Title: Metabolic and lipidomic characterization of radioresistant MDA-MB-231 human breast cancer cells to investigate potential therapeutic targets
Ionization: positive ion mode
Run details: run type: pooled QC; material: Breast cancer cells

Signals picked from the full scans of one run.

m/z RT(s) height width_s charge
825.8 69 2.0e4 3 -
615.8 69 2.0e4 6 -
1008.8 69 2.6e4 8 -
596.4 69 2.2e4 2 -
1040.6 69 2.0e4 5 1
1015.4 69 1.8e4 5 -
1034.7 70 3.0e4 3 -
833.9 70 2.4e4 8 -
617.2 70 2.0e4 1 -
798.2 70 1.9e4 3 -
806.8 70 1.8e4 3 -
594.2 70 3.2e4 8 -
595.4 70 2.9e4 4 -
1037.4 70 2.2e4 3 -
611.2 70 3.2e4 1 -
578.9 70 3.1e4 1 -
1034.4 70 2.3e4 1 -
752.4 70 2.0e4 4 -
607.0 70 1.9e4 1 -
827.2 70 1.9e4 2 -
849.4 70 1.9e4 1 -
1014.2 70 3.7e4 10 -
684.1 70 2.1e4 4 -
576.3 70 2.1e4 1 -
606.4 70 2.1e4 2 -
532.2 70 3.6e4 6 -
810.6 70 2.8e4 7 1
575.9 70 2.1e4 5 -
984.9 70 2.1e4 1 -
809.6 70 2.0e4 7 -
1042.0 70 2.0e4 3 -
784.0 70 1.9e4 3 -
622.7 70 1.9e4 5 -
719.9 70 1.8e4 2 -
795.0 70 1.8e4 2 -
826.0 70 1.8e4 1 -
799.2 70 2.8e4 14 -
685.0 70 2.8e4 7 -
805.4 70 2.6e4 1 -
796.1 70 2.3e4 3 -
1015.0 70 2.1e4 5 -
985.6 70 2.1e4 2 -
1014.9 70 1.9e4 4 -
824.6 70 2.7e4 12 -
612.9 70 2.7e4 6 -
562.6 70 2.6e4 2 -
508.9 70 2.1e4 2 -
744.5 70 2.1e4 4 -
685.0 70 1.9e4 6 -
608.8 71 3.2e4 6 -
810.0 71 2.2e4 1 -
840.6 71 2.0e4 11 -
812.4 71 1.9e4 5 -
735.4 71 1.9e4 7 -
808.1 71 1.8e4 2 -
533.1 71 1.8e4 3 -
578.0 71 3.0e4 7 -
748.4 71 2.4e4 6 1
611.7 71 2.3e4 3 -
944.5 71 2.1e4 3 -
984.9 71 1.9e4 1 -
822.9 71 2.6e4 10 1
687.4 71 2.1e4 3 -
565.1 71 1.8e4 5 -
640.5 71 1.8e4 3 -
721.0 71 2.6e4 2 -
798.0 71 2.6e4 20 -
1070.7 71 2.0e4 2 -
734.5 71 3.7e4 6 -
578.1 71 3.2e4 10 -
1070.3 71 2.3e4 2 1
704.5 71 2.2e4 11 -
836.0 71 1.8e4 1 -
759.6 71 3.3e4 5 -
832.3 71 2.6e4 2 1
828.4 71 2.1e4 2 -
671.4 71 2.0e4 9 -
832.3 71 2.4e4 11 -
734.1 71 2.3e4 1 -
631.1 71 2.1e4 5 1
747.3 71 2.0e4 4 -
592.9 71 3.3e4 10 -
718.4 71 3.0e4 6 -
799.8 71 2.7e4 4 -
783.5 71 2.6e4 7 -
806.6 71 2.5e4 1 -
607.8 71 2.1e4 2 -
522.6 71 2.0e4 4 -
688.0 71 2.0e4 7 -
600.9 71 1.8e4 3 -
733.5 72 3.4e4 9 -
579.1 72 2.9e4 4 -
796.4 72 2.4e4 9 -
600.8 72 1.9e4 6 -
624.7 72 2.8e4 6 -
614.9 72 2.8e4 6 -
615.0 72 2.5e4 7 -
776.5 72 2.2e4 7 -
564.9 72 2.0e4 6 -
815.7 72 2.5e4 9 -
